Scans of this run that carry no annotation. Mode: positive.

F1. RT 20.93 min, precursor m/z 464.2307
454.7594,37
449.3206,11
446.9192,21
446.2780,100
445.2341,50
441.9831,28
406.3366,47
405.4087,18
403.3816,24
399.2558,32
393.0615,48
387.1175,16
382.3949,92
381.2249,26
366.0661,27
365.2318,17
363.3245,18
362.2267,47
343.0016,20
340.0351,12
331.1762,43
319.2933,43
313.3212,23
268.0705,72
264.2554,18
261.1945,11
216.0880,21
201.0827,17

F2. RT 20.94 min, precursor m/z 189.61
177.8184,27
173.2119,11
172.0893,13
171.0529,63
169.0881,100
162.1223,5
161.1092,15
157.0053,9
155.8583,2
149.0183,25
148.0527,22
146.9900,24
146.0277,3
144.9749,12
138.9751,4
138.0417,2
133.0134,16
128.9628,16
120.9449,1
119.1267,5
106.9855,5
105.0714,10
95.1042,3
81.1061,1

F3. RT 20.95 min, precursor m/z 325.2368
307.0045,8
289.1935,1
279.2466,2
269.1573,39
268.1859,7
251.1186,39
233.1703,10
223.1152,18
215.2060,6
205.1421,3
197.0132,9
163.1211,1
154.9408,100
147.1901,1
141.0524,3
139.0622,2
135.1473,2
122.9598,1
120.9339,2
113.0097,2

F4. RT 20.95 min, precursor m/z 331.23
313.1154,100
299.1055,60
295.1845,17
287.0894,4
285.1901,4
281.0314,27
277.2071,11
271.1136,9
267.2249,7
263.1786,10
261.2032,4
257.3111,6
253.0906,7
228.9649,5
226.8891,3
221.2270,5
219.2692,4
205.1292,5
203.2471,3
197.1447,3
195.0215,4
189.1036,5
187.1962,3
185.1666,4
183.1951,3
167.1524,4
161.0024,6
138.9772,5

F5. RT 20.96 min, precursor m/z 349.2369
331.1507,75
317.1084,20
313.1691,36
311.1961,3
304.2362,3
299.1795,33
295.0424,3
289.1571,3
281.2761,15
276.1823,10
275.2198,100
261.2600,4
257.1612,19
253.2522,3
249.1963,3
239.1493,5
236.9734,3
229.1928,5
219.0394,3
191.1007,3
188.8782,3
182.9455,4
181.0810,3
178.9757,3
177.1751,3
157.0820,3
148.9875,3
145.1033,3

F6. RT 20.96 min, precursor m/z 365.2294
350.1521,11
349.1860,100
348.3705,2
336.2466,4
335.1927,19
331.1605,4
326.1092,4
325.2182,3
322.3068,2
321.0315,2
317.2249,2
313.0776,2
311.8885,4
307.2258,9
299.1576,2
295.1696,2
285.9066,8
285.2387,4
284.3459,6
261.3223,2
234.2964,5
233.1732,15
230.1965,2
196.1004,4
181.0937,2
179.2293,2
172.0372,2
167.8775,2

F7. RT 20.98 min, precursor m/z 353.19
336.1136,3
335.0749,100
321.1590,10
317.2405,43
308.1730,5
307.0078,6
303.1212,23
299.2698,47
289.2905,8
283.9986,5
282.0687,3
281.2170,16
279.2531,6
275.2329,3
271.2328,4
269.1963,3
263.1690,14
251.0026,4
245.2027,4
227.0049,4
223.1390,4
221.2782,5
215.0672,7
203.1126,4
197.1683,7
193.1403,7
185.1146,8
167.1514,4

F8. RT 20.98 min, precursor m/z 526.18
509.7834,37
508.7791,18
508.0340,13
507.3387,50
490.1123,13
489.5192,97
487.6764,35
481.1216,36
480.2888,30
473.2365,43
472.1194,16
469.1446,100
458.7030,24
455.4789,66
449.2139,13
445.0162,46
440.9201,29
432.9248,75
432.3601,18
430.0475,12
420.1446,79
419.1646,29
401.3656,13
358.4188,31
347.0582,60
317.8867,14
222.9845,26
200.1532,48

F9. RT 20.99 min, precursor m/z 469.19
460.7285,22
451.2567,57
450.0022,38
439.9257,10
437.0717,23
433.1812,43
431.0942,10
425.1024,11
423.1623,40
397.2545,34
391.0203,16
389.4153,13
387.1523,24
379.4277,26
371.2740,100
353.2723,14
351.9983,10
351.3423,12
329.0011,21
327.1781,12
320.0153,11
317.1942,18
308.1363,17
307.2419,21
301.2648,22
273.0481,24
237.2357,12
199.2206,11

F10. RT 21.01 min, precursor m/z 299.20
281.1346,100
271.0074,5
263.1607,29
257.1006,4
253.1520,12
243.0759,4
239.2001,13
237.1570,5
229.1738,6
225.1022,5
221.1422,2
219.1362,3
215.1013,3
213.0486,3
211.0888,15
207.0006,5
203.1752,3
200.9940,4
199.1670,6
197.1801,13
185.0297,9
183.0224,6
171.0364,6
159.1169,4
157.1973,3
143.0324,4
135.0251,3
128.9195,3

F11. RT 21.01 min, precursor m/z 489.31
480.8064,5
480.1596,9
472.3253,10
471.2708,100
461.0330,5
453.5183,24
453.0172,22
443.3013,15
435.2806,4
429.1423,12
425.2798,12
419.1935,5
406.4588,26
399.3907,4
392.2296,27
391.0803,30
371.3785,14
352.7775,4
345.2372,8
341.2015,10
331.3640,8
327.2488,12
259.0799,26
235.1742,8
217.1749,12

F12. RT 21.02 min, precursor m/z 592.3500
574.2982,59
569.2668,24
557.3358,13
556.6185,11
551.2015,7
548.9468,9
547.3811,9
546.0795,10
535.5132,15
533.6436,33
529.3359,24
524.3810,7
511.9024,13
508.4088,14
494.3319,13
491.2853,10
471.3111,12
467.2989,6
447.1245,11
404.2093,7
373.1801,15
282.1999,16
274.2562,7
256.1136,22
214.0611,12
205.9772,11
190.0496,100
181.0146,16

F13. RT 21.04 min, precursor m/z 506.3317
496.9544,56
488.8809,84
488.2452,52
477.2165,5
471.0462,92
469.0192,53
463.3844,9
459.5626,27
452.9171,10
447.7191,8
424.3666,24
410.1657,18
397.1450,67
387.6724,39
379.4151,21
361.1088,6
327.1975,100
317.9609,9
309.2810,20
308.7065,6
308.1959,7
307.3029,6
251.0360,19
241.2406,17
227.1261,4
213.1724,12
173.0276,9
160.9884,11

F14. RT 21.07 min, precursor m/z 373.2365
355.1077,100
327.2177,22
316.9877,27
312.9660,12
307.2182,35
301.1456,15
299.1552,44
281.1129,74
263.3260,62
239.1300,19
235.0583,31
227.1809,46
225.2068,20
223.0943,15
215.1885,14
213.1993,12
209.0394,55
201.0019,14
199.1548,18
197.1210,44
195.1467,26
185.0156,20
183.0394,21
169.2075,22
155.0484,18
140.9563,26
130.9919,12
129.0868,17

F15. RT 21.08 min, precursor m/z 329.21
311.1467,90
297.0610,100
293.1406,18
279.1131,61
273.2218,11
263.1176,52
261.1742,31
255.0251,18
249.0423,16
237.2090,28
235.1976,11
231.1633,20
227.0736,23
221.1185,30
213.1309,13
207.1382,30
201.0908,11
199.1441,16
187.0100,23
185.0500,32
180.9934,28
177.0143,12
169.1355,12
161.1007,16
136.8497,11
129.0461,29
119.0142,13
100.9980,17

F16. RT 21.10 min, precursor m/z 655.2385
637.5916,20
637.0234,100
636.0894,34
627.2833,94
613.3486,24
605.2772,86
602.6409,18
595.3799,70
581.1855,18
561.4381,44
555.0508,14
548.0212,40
515.8299,24
493.9210,16
478.0091,26
459.9875,18
420.8425,13
395.1927,15
387.2884,18
369.1325,31
341.1833,17
325.0570,20
323.2906,19
319.2022,28
295.2988,21
291.2165,17
286.2939,18
228.8889,14

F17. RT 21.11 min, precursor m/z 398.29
388.7589,7
381.1448,6
363.1598,41
357.0660,8
355.7772,9
353.2864,9
352.1706,17
346.2743,6
345.2709,36
335.2620,8
331.0412,100
324.0648,8
319.2476,13
313.2270,45
309.3249,71
299.1658,24
281.2901,35
273.8920,6
271.1620,8
264.8577,24
264.2209,10
263.1710,10
241.1752,6
233.0477,32
213.0711,8
211.0672,18
201.0905,6
179.1657,15

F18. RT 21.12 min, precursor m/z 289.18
271.1529,100
261.1519,8
253.1562,29
247.0929,16
243.1657,10
238.1411,6
235.0845,8
225.1614,9
223.1683,8
220.9522,6
217.1369,37
215.1683,13
211.0213,8
207.1129,9
201.1194,7
199.0258,14
197.1810,16
187.1407,8
181.0329,13
175.2047,7
173.2169,5
171.0653,8
167.1337,5
157.1559,10
149.0215,7
145.1778,10
143.0597,7
119.0726,5

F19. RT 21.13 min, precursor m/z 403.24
393.8426,10
386.1625,6
385.3195,100
384.3083,6
375.2683,29
373.2726,77
371.2102,24
361.9848,6
360.0352,7
359.3999,10
357.1692,33
343.1583,27
335.2277,21
333.1630,80
328.9670,11
308.0183,8
306.0772,14
305.2528,77
302.8937,6
270.2320,10
268.1771,13
245.2294,10
242.9532,13
233.0666,15
229.0571,9
227.0760,10
221.2433,16
205.0040,7

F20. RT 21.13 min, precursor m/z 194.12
181.8223,3
177.0416,2
175.9210,7
173.0185,5
165.9735,68
161.9153,2
159.1968,3
152.8381,100
151.9010,7
150.1605,1
149.0675,5
135.0206,42
88.0054,1
57.9102,8

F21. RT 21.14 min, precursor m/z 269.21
257.1166,7
254.2857,2
252.1552,2
251.0580,100
241.2912,6
237.1583,8
233.2287,3
225.1203,2
223.0440,4
219.1512,3
216.2464,2
212.8065,5
209.1863,3
207.2478,4
205.0714,2
203.0793,2
197.0406,2
187.0831,2
170.8573,5
159.1670,2
155.0815,10
149.1286,4
138.8898,3
129.0127,2
123.0202,4
109.0286,2
106.8939,85
78.9288,2

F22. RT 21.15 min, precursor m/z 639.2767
629.6560,9
621.2661,31
620.6379,100
606.8846,5
603.7452,9
603.0669,15
592.6626,6
591.5353,8
590.5666,36
579.2536,13
572.2485,10
559.1794,14
556.1886,19
523.3892,15
515.1306,7
514.5014,9
505.3679,11
431.2008,6
410.1562,13
393.0274,5
375.1660,6
343.9465,10
251.1660,9
247.1361,14
239.1205,10
227.2456,9
209.1070,6
184.1140,6

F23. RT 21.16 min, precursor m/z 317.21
300.1167,4
299.1633,100
284.8935,2
281.0892,24
273.0063,2
271.2195,8
263.3258,10
257.1360,2
253.2813,6
241.1577,2
233.0781,3
229.2290,4
223.0237,2
221.2699,3
213.1755,4
209.2377,2
201.1042,3
197.0418,5
189.1655,3
186.9906,3
185.1184,3
183.0976,4
171.1601,3
169.0870,2
167.2085,3
155.1279,2
139.1247,3
133.0900,2

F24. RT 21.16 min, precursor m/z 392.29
375.1229,5
374.3658,11
364.1849,2
359.8972,3
359.3209,2
356.9980,2
348.8594,8
347.0907,9
346.1189,5
342.7910,2
338.2415,5
334.1068,1
328.7390,2
319.3079,3
314.2850,2
295.2133,1
279.9663,34
278.9008,16
269.8684,2
261.7719,15
260.7166,2
244.1970,1
216.0060,2
168.0404,19
166.9031,36
149.8628,47
149.0002,100
113.0633,4

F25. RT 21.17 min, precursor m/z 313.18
295.1144,100
285.2355,5
281.1330,7
277.0421,22
267.1643,13
263.2577,6
259.1972,11
257.1636,15
253.2442,9
249.2590,15
241.0780,14
239.0580,23
235.1277,6
229.0442,5
223.0880,9
221.1438,10
217.2266,6
215.1571,6
205.0526,6
199.0199,15
197.1320,8
195.0580,13
185.1040,10
181.0429,7
159.1457,8
134.9751,47
108.9442,19
106.8678,5

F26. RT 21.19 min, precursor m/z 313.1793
297.0117,4
296.1016,100
286.2556,7
282.1453,5
278.1368,32
268.1062,23
260.2547,4
258.1205,16
257.1986,5
254.2615,10
250.2424,7
242.0971,15
240.2014,31
239.0327,7
236.2029,12
230.0948,8
224.1577,19
222.1180,15
218.2581,5
212.1458,8
206.1891,4
200.1146,20
199.1209,8
198.1552,10
136.0193,30
134.9730,43
110.0208,6
109.0099,12

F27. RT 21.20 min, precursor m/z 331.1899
317.2540,1
315.0826,100
314.2141,2
313.6698,1
313.0127,4
301.0995,6
297.3127,25
294.9643,2
292.1848,1
289.0484,2
283.2929,2
277.1695,2
269.2169,2
267.2655,1
261.2226,2
259.1413,4
252.8639,3
251.0831,2
248.9744,2
241.1735,4
234.0680,5
225.1443,3
223.0778,3
221.2042,2
219.1110,2
205.1170,5
185.1359,2
149.0472,4

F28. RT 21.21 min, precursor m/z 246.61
232.0345,3
230.0494,7
229.0964,100
228.1420,33
225.9961,16
219.1855,10
206.0497,7
205.1480,16
203.2151,9
201.1039,19
189.0630,9
187.0909,15
185.1305,4
177.2029,9
173.1183,11
172.1538,4
171.0348,5
169.2032,9
162.9172,8
162.1970,3
145.0780,4
143.1580,5
135.9840,4
131.0182,7
125.1691,6
124.0101,23
119.1187,5
105.1339,4

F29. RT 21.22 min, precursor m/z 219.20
204.0931,3
203.0585,100
201.0506,34
191.0056,3
186.9857,5
183.1675,9
177.9523,3
177.0562,13
173.0610,5
169.0275,6
163.1027,1
159.1764,5
157.0972,3
148.1505,1
143.0706,2
141.0170,4
137.1584,2
135.0886,2
132.9547,2
121.0074,1
118.9730,1
117.0481,2
113.0713,2

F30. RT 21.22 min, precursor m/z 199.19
186.7932,9
182.2083,6
181.0058,100
180.0763,6
178.1934,8
170.9716,59
164.1871,19
163.0547,18
157.8582,79
157.1292,53
155.1313,16
153.1241,12
143.0507,20
139.0123,10
129.0483,8
128.1137,6
122.1006,10
121.0742,10
110.9901,21
109.0306,5
107.9483,22
107.0817,17
100.0169,11
98.0514,27
96.9741,20
95.0964,10
94.0091,12
68.9120,12

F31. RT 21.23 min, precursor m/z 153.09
134.9695,53
124.9899,6
111.9114,3
111.1106,1
107.1462,3
97.1100,5
78.9208,100
74.9840,1

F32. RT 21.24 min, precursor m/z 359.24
349.7560,5
342.2190,5
340.9863,25
340.3440,100
339.8159,12
327.1248,11
324.1573,3
323.3397,7
322.7701,3
318.1478,6
314.3143,10
308.9850,6
287.1826,5
285.1718,3
281.3451,5
280.7236,5
276.2024,5
259.1810,3
245.1999,4
237.0656,3
235.2920,4
203.0668,4
198.1602,4
193.1224,3
185.0762,3
179.0779,4
175.0039,3
155.0542,14

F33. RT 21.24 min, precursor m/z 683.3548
666.6582,5
665.4598,67
664.5866,18
647.1567,22
638.5150,22
636.5244,6
632.5742,6
623.2448,13
614.6446,6
591.1326,7
589.2251,12
585.3500,15
545.1987,7
537.0353,8
526.3693,14
511.4869,13
450.9608,3
431.4438,4
427.1956,6
406.9675,8
405.1511,7
390.9167,17
360.9448,8
353.2207,100
261.1093,4
254.9546,5
248.8645,7
238.2515,4

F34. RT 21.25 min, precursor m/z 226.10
214.0213,19
211.0635,3
209.2093,4
208.1302,17
198.1208,100
197.1754,7
190.2081,7
184.9664,42
182.7981,2
170.2012,14
166.0741,46
165.1585,4
162.1815,6
155.0418,7
153.1350,2
150.9464,2
149.0602,4
146.0434,1
144.0373,3
137.9993,2
134.1115,3
123.0569,2
120.9878,4
104.9466,1
101.0838,8
98.1144,2
82.9562,1

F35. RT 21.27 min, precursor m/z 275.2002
257.1129,81
239.1672,73
233.1729,10
229.1504,19
219.1467,5
215.1448,16
213.1445,8
211.1627,9
205.1590,4
201.0164,9
197.0927,16
193.0354,4
186.9710,6
183.0837,16
174.9576,9
173.0633,100
171.0666,10
169.1065,7
161.0476,17
159.0479,33
157.0006,9
147.0178,13
145.0092,10
133.0585,13
131.1222,8
118.9757,8
104.8891,8
90.9281,6

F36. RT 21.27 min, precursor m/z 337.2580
327.9437,1
320.1815,12
319.2220,100
305.2006,2
301.1965,4
299.3025,1
292.1708,1
291.3141,3
283.2982,2
277.2515,1
267.0666,1
263.2167,2
245.0640,1
239.0774,2
175.0814,4
103.0555,3

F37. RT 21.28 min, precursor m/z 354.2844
338.0104,13
337.3442,16
336.7441,22
327.3368,1
324.3564,3
320.1920,1
319.3719,1
313.8886,2
313.3804,1
309.9554,1
309.3195,1
299.2761,3
281.0746,1
175.9454,33
174.9361,100
174.1051,2
163.0158,2
103.9811,15
102.9238,73

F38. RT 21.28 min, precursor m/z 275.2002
258.1360,99
248.0451,11
240.1592,100
234.8840,19
234.0941,8
233.2168,8
230.1221,33
216.2060,19
212.1667,8
198.0810,20
197.1715,11
194.2133,9
188.1135,8
184.0991,20
174.0549,84
173.1147,35
172.0795,9
169.9439,14
162.0445,21
161.0458,9
159.9774,23
159.1737,13
158.0580,8
148.1850,14
145.9718,11
145.0685,9
134.0039,12
105.0789,14

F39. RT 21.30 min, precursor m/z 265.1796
247.1124,100
236.7371,2
233.1186,2
229.1358,14
224.0238,2
223.2670,4
222.1620,2
219.1967,12
209.0153,98
207.0480,5
201.1431,7
199.2542,2
191.0327,74
189.1127,2
185.0392,70
183.1719,9
177.1175,4
163.1573,17
150.8944,3
148.9103,5
136.9852,15
135.0036,48
129.0671,7
126.9581,3
121.0679,2
100.0984,2
94.8777,5
81.0773,2

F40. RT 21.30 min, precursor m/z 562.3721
545.2037,52
544.2149,54
542.9418,72
540.2458,100
521.1442,40
505.0822,37
501.0338,18
494.8065,19
491.1618,47
462.1649,17
459.2026,21
454.9115,20
448.3426,25
440.0139,26
429.1424,55
427.4120,22
420.3089,32
391.4037,23
384.9821,34
383.2471,28
375.2300,26
367.4344,23
331.1661,21
324.2331,28
317.0139,29
235.1476,19
190.0793,22
166.0034,26

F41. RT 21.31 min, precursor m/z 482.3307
465.2896,14
464.7250,90
463.8645,49
455.1976,5
447.3829,100
423.9518,7
415.1464,7
413.3691,3
411.9654,9
411.2411,9
408.2837,6
391.3755,4
388.2796,10
375.9287,7
368.6657,11
364.0515,7
357.2257,2
352.2439,7
343.0066,7
341.2261,7
315.9566,12
311.1494,8
303.1200,28
288.2241,8
274.1907,2
271.2836,3
191.1961,33
188.9517,8

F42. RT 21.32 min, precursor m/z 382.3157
368.2000,7
365.1124,15
364.1303,82
363.4297,8
355.0396,3
354.1462,9
353.0593,12
346.2099,15
341.3674,6
337.2140,3
322.8658,3
319.0298,3
314.1566,4
310.0445,14
305.1166,4
293.9471,14
283.0315,3
269.2775,3
265.1601,4
250.1998,2
243.0670,9
236.9545,5
228.2380,7
175.8407,4
174.9069,100
142.1533,9
140.9552,5
139.9661,3

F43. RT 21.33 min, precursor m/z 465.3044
457.0796,9
456.0018,15
447.9075,8
447.1001,100
446.5008,25
434.1724,11
433.3219,21
429.1675,28
424.2572,11
423.4451,4
419.2075,53
409.1101,5
395.8005,9
393.3348,4
387.2424,13
357.2526,6
341.0449,4
333.1762,18
327.9461,14
311.0124,13
305.2996,4
286.9573,20
285.2487,4
271.0788,10
235.1927,4
207.2162,10
197.2318,13
174.2175,4

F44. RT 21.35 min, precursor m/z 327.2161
313.2015,12
310.0899,10
309.1212,100
299.1363,8
298.2813,5
295.1574,9
291.1994,65
285.3027,23
283.2847,7
281.1722,45
271.1753,15
268.9742,13
267.1456,23
263.2787,6
259.0803,6
256.2712,18
255.2955,5
251.0112,11
250.0384,12
236.0028,5
235.1653,11
233.2213,28
226.9528,12
225.2247,7
215.2338,9
193.1252,13
183.1599,11
114.9472,5

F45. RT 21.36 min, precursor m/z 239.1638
221.0111,26
214.9327,2
203.0643,2
197.1305,100
183.0526,4
179.0080,2
167.0145,11
98.9057,2

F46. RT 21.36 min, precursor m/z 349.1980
349.1979,2
331.1170,7
313.1229,1
307.1795,11
303.0645,4
289.1624,14
279.0900,100
275.2520,1
268.1827,1
261.0676,35
257.3018,1
225.0750,7
221.1630,2
207.0753,4
176.9833,1

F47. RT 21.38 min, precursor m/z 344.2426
335.1769,11
329.2432,20
326.8513,24
326.1697,100
325.2798,21
317.2569,12
307.8484,32
301.1980,11
288.9703,14
287.0956,9
286.3135,9
285.2558,19
272.2770,8
266.0842,7
262.2269,20
258.2053,8
240.2599,12
239.0180,12
231.2832,12
210.1826,19
199.2316,17
198.1614,7
186.1048,9
176.1109,8
171.0403,8
151.0394,8
131.1335,14
107.0563,7

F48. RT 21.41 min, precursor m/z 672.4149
655.1151,13
637.1807,100
636.3259,47
626.7068,59
614.2860,38
612.3989,45
568.2935,24
537.1729,37
511.6780,51
492.7525,17
486.0575,12
475.1859,53
473.0833,5
464.3531,66
457.0862,40
371.1768,42
353.0685,38
330.8420,85
319.1118,15
313.3656,52
249.2325,65

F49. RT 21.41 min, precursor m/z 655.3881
639.3376,53
638.3079,80
637.7009,81
628.4719,22
610.3006,77
598.1667,11
540.8879,100
519.0397,25
475.2165,21
459.2936,31
340.3376,42
323.3330,48

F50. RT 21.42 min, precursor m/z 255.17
237.0976,100
236.2175,1
219.1178,4
213.1206,9
211.0889,5
209.1967,30
199.2024,2
197.2107,11
194.9334,2
179.0513,2
171.1877,2
152.9914,2
149.1071,3
141.0391,1
135.1028,2
133.0969,1
131.1711,1
124.9672,2
113.0469,2
107.1239,1
87.9319,25

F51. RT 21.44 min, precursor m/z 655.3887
637.1031,100
630.7289,85
618.9835,30
609.2652,43
604.7852,16
587.5203,33
562.9939,12
553.2809,18
541.1299,9
535.3527,31
518.3943,44
515.3624,12
477.3211,27
459.2414,29
389.2859,16
327.1667,3
317.1558,20
315.0833,2
313.0125,35
265.0689,23
259.1125,12

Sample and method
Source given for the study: sea water
Mass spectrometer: TSQ Vantage (Thermo Scientific)
Method: reverse phase LC, TSQ Vantage SRM, ESI
Setting: coastal bay, surface water
Material: surface seawater
Dataset: MetaboLights MTBLS293 - GNPS Metabolites from surface seawater collected in Narragansett Bay
